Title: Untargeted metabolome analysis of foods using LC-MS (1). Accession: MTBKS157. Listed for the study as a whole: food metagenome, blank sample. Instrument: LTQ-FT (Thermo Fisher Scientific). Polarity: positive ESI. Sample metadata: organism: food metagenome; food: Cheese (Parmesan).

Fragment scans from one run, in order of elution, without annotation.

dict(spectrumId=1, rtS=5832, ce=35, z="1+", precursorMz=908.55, msms=[(892.44, 83), (891.32, 23), (848.27, 32), (788.37, 100), (787.34, 34), (700.33, 18), (619.47, 9), (478.53, 9), (463.30, 12), (461.31, 9), (397.03, 14), (373.33, 11), (372.23, 12), (313.12, 11)])

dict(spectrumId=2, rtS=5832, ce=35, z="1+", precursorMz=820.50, msms=[(803.31, 100), (759.02, 4), (699.23, 49), (652.50, 8), (635.29, 6), (433.14, 5), (397.07, 4), (373.49, 7), (353.43, 6)])

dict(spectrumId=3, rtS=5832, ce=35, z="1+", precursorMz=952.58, msms=[(935.46, 100), (934.84, 20), (831.81, 7), (831.20, 31), (829.44, 9), (702.38, 8), (699.51, 7), (693.74, 7), (449.33, 7), (419.27, 6), (415.46, 7), (329.12, 10), (286.94, 14), (267.26, 9)])

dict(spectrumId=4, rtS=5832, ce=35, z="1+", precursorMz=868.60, msms=[(851.47, 100), (850.54, 21), (822.59, 29), (807.60, 30), (640.87, 12), (549.53, 15), (525.48, 26), (507.47, 24), (419.34, 15), (375.17, 19), (348.94, 23), (346.17, 17), (305.32, 43), (287.01, 18)])

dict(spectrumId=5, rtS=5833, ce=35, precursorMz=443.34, msms=[(433.86, 10), (425.39, 100), (415.45, 18), (413.67, 11), (407.40, 25), (385.63, 41), (369.33, 10), (357.13, 12), (345.07, 9), (331.29, 9), (327.11, 8), (294.08, 15), (275.29, 18), (250.38, 10)])

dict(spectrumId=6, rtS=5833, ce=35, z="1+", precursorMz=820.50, msms=[(803.31, 100), (759.11, 4), (699.28, 53), (697.32, 6), (655.07, 9), (505.38, 4), (476.97, 8), (397.25, 6)])

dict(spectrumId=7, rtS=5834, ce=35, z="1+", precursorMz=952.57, msms=[(935.99, 12), (935.37, 100), (831.07, 46), (820.45, 30), (759.33, 15), (742.52, 22), (697.48, 22), (655.41, 18), (523.29, 18), (477.00, 20), (417.41, 11), (397.37, 11), (329.36, 13), (311.33, 22)])

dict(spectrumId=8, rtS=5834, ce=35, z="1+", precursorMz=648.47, msms=[(632.42, 100), (631.36, 39), (544.12, 4), (491.50, 8)])

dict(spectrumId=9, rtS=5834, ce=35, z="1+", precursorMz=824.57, msms=[(808.51, 36), (807.39, 100), (667.38, 8), (616.50, 6), (529.02, 5), (441.49, 8), (352.80, 11), (349.16, 7), (331.23, 6), (309.05, 6), (307.00, 9), (305.17, 7), (297.07, 8), (261.13, 6)])

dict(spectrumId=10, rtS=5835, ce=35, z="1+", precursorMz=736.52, msms=[(719.53, 100), (718.73, 20), (651.70, 4), (650.35, 4), (631.56, 10), (609.54, 5), (353.18, 5), (335.25, 6), (305.27, 9), (264.88, 5), (261.21, 4)])

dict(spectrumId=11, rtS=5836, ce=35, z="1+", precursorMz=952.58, msms=[(935.32, 90), (924.58, 19), (917.33, 11), (915.97, 12), (874.92, 9), (866.16, 15), (831.28, 100), (702.65, 5), (640.75, 9), (621.26, 31), (433.03, 6), (431.43, 7), (329.26, 22), (313.25, 18)])

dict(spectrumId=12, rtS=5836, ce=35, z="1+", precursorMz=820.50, msms=[(804.38, 76), (803.31, 100), (759.55, 6), (700.36, 42), (699.34, 48), (611.26, 6), (477.13, 7), (464.22, 4), (329.16, 8), (265.28, 4)])

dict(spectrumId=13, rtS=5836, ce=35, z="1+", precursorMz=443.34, msms=[(426.48, 18), (425.42, 100), (424.50, 36), (411.15, 25), (407.34, 16), (393.71, 28), (386.62, 27), (385.80, 15), (373.38, 16), (351.27, 12), (331.35, 15), (315.20, 12), (216.28, 11), (138.14, 11)])

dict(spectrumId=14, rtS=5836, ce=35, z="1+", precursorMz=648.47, msms=[(632.36, 100), (631.21, 19), (613.58, 6), (491.82, 36), (430.48, 10), (275.12, 8), (220.90, 5), (211.21, 10)])

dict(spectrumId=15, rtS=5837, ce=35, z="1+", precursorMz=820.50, msms=[(804.41, 67), (803.34, 100), (700.35, 42), (699.18, 43), (698.52, 4), (595.20, 4), (477.33, 7), (373.08, 5), (301.63, 5)])

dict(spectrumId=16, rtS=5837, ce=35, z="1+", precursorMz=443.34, msms=[(425.32, 100), (412.69, 8), (407.36, 9), (385.54, 12), (376.60, 5), (375.25, 16), (374.40, 6), (370.99, 10), (351.49, 8), (328.63, 7), (317.15, 7), (315.07, 6), (296.37, 7), (273.14, 5)])

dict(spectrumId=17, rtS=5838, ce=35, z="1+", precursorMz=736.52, msms=[(719.48, 100), (718.75, 80), (631.28, 18), (579.22, 13), (561.43, 22), (527.45, 8), (479.60, 9), (475.03, 7), (465.76, 8), (333.25, 10), (299.23, 10), (269.05, 7), (261.10, 7), (255.18, 10)])

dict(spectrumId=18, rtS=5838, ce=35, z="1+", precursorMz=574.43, msms=[(557.46, 13), (556.32, 37), (543.53, 17), (493.65, 15), (452.87, 15), (443.07, 91), (439.58, 15), (425.36, 100), (407.40, 37), (367.51, 22), (337.31, 17), (336.32, 14), (309.41, 21), (199.38, 15)])

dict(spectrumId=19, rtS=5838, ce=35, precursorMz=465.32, msms=[(456.57, 10), (447.27, 100), (377.43, 62), (362.13, 31), (352.23, 14), (349.41, 37), (347.97, 10), (321.42, 89), (294.51, 9), (293.24, 33), (288.39, 13), (279.14, 23), (265.39, 9), (184.79, 11)])

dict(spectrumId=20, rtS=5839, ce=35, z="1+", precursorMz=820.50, msms=[(804.27, 31), (803.37, 100), (802.73, 7), (715.47, 6), (700.30, 27), (699.32, 32), (595.38, 5), (521.15, 4), (477.15, 6), (353.09, 5), (329.39, 7), (301.03, 4)])

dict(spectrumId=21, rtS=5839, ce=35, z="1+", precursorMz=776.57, msms=[(759.95, 5), (759.34, 100), (758.36, 12), (738.82, 5), (660.74, 4), (655.20, 20), (604.96, 8), (604.18, 7), (300.97, 6), (265.05, 5), (262.85, 5)])

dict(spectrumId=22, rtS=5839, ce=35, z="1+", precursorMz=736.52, msms=[(719.47, 100), (718.83, 21), (675.28, 8), (648.50, 6), (579.52, 4), (349.17, 12), (305.40, 10)])

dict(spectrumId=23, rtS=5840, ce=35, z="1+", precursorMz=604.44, msms=[(587.15, 100), (558.20, 8), (474.36, 5), (473.57, 5), (447.17, 6), (292.40, 6), (261.20, 8)])

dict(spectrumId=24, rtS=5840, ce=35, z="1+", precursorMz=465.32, msms=[(447.80, 21), (437.16, 38), (429.65, 32), (394.17, 23), (377.47, 100), (373.47, 78), (349.55, 54), (344.98, 21), (321.37, 26), (296.22, 37), (294.35, 21), (293.24, 40), (275.18, 18), (271.33, 28)])

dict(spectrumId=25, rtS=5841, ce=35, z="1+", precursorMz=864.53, msms=[(847.32, 100), (759.15, 6), (743.40, 62), (639.36, 9), (567.29, 4), (477.36, 12), (329.29, 12)])

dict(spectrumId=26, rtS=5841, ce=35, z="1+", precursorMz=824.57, msms=[(808.34, 70), (807.46, 100), (780.78, 9), (763.30, 7), (720.42, 7), (697.33, 9), (676.83, 9), (473.13, 8), (437.62, 14), (393.21, 9), (375.36, 16), (347.53, 11), (309.22, 32), (287.15, 10)])

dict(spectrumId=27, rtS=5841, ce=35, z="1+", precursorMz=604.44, msms=[(587.37, 100), (572.58, 7), (541.93, 4), (530.51, 4), (447.17, 8), (423.25, 7)])

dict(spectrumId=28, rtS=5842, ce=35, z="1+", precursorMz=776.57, msms=[(759.46, 100), (758.82, 7), (757.74, 7), (655.54, 15), (611.24, 5), (604.54, 8), (576.40, 6), (567.32, 5), (551.29, 6), (521.21, 6), (477.20, 8), (445.09, 8), (396.43, 7), (301.18, 6)])

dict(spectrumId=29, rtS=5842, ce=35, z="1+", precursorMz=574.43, msms=[(565.47, 10), (556.99, 22), (555.93, 60), (543.27, 10), (529.14, 10), (483.41, 7), (463.22, 10), (443.13, 28), (439.06, 8), (425.32, 100), (407.35, 33), (346.27, 11), (332.84, 16), (314.73, 7)])

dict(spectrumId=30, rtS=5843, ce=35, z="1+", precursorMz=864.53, msms=[(847.37, 100), (803.41, 4), (743.35, 44), (639.22, 6), (521.20, 5), (477.25, 5), (373.23, 4), (329.37, 12)])
